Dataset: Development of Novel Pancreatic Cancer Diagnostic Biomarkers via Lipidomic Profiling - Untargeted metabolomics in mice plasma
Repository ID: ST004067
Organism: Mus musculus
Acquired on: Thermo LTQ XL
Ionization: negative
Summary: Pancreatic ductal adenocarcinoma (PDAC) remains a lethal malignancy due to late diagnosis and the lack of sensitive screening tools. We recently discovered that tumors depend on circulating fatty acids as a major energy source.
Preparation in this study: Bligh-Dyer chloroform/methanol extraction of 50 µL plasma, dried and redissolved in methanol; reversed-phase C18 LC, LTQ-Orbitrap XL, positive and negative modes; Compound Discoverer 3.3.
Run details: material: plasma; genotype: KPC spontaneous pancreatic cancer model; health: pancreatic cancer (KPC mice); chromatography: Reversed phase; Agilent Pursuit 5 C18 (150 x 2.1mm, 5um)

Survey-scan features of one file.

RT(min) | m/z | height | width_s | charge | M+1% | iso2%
2.02 | 293.2 | 3.0e5 | 10 | - | - | -
2.02 | 197.8 | 6.6e4 | 18 | - | - | -
2.02 | 195.8 | 4.8e4 | 7 | - | - | -
2.03 | 236.1 | 5.1e4 | 4 | - | - | -
2.06 | 191.1 | 1.2e5 | 8 | - | - | -
2.06 | 294.2 | 5.2e4 | 4 | - | - | -
2.11 | 233.9 | 1.8e5 | 30 | - | - | -
2.11 | 235.9 | 1.2e5 | 29 | - | - | -
2.20 | 390.2 | 6.3e5 | 7 | 1 | 21 | -
2.20 | 426.2 | 1.5e5 | 6 | - | - | -
2.20 | 159.0 | 8.3e4 | 45 | - | - | -
2.21 | 164.9 | 1.5e5 | 78 | - | - | -
2.29 | 166.9 | 4.2e4 | 36 | - | - | -
2.29 | 173.0 | 4.2e4 | 36 | - | - | -
2.41 | 219.8 | 2.5e5 | 30 | - | - | -
2.49 | 221.8 | 1.8e5 | 30 | - | - | -
2.55 | 265.1 | 8.2e4 | 25 | - | - | -
2.55 | 208.1 | 3.5e4 | 3 | - | - | -
2.57 | 132.9 | 2.8e4 | 3 | - | - | -
2.62 | 233.1 | 5.5e4 | 4 | - | - | -
2.69 | 189.0 | 3.1e4 | 9 | - | - | -
2.70 | 233.2 | 2.0e5 | 7 | - | - | -
2.71 | 297.2 | 2.8e5 | 25 | 1 | 16 | -
2.71 | 175.0 | 1.8e5 | 84 | - | - | -
2.71 | 103.0 | 1.4e5 | 59 | - | - | -
2.71 | 105.0 | 4.9e4 | 41 | - | - | -
2.71 | 205.0 | 4.1e4 | 27 | - | - | -
2.71 | 124.0 | 3.0e4 | 8 | - | - | -
2.79 | 250.2 | 3.6e4 | 5 | - | - | -
2.83 | 406.2 | 1.9e5 | 6 | - | - | -
2.83 | 239.2 | 1.1e5 | 7 | - | - | -
2.83 | 369.1 | 7.1e4 | 12 | - | - | -
2.92 | 311.2 | 1.2e6 | 18 | 1 | 17 | 4
2.92 | 379.2 | 8.3e4 | 15 | - | - | -
2.93 | 215.0 | 6.8e4 | 70 | - | - | -
2.93 | 242.9 | 4.3e4 | 23 | - | - | -
2.93 | 238.9 | 4.1e4 | 22 | - | - | -
2.97 | 181.0 | 4.4e4 | 22 | - | - | -
3.05 | 377.2 | 2.5e5 | 6 | - | - | -
3.05 | 242.2 | 2.4e5 | 6 | - | - | -
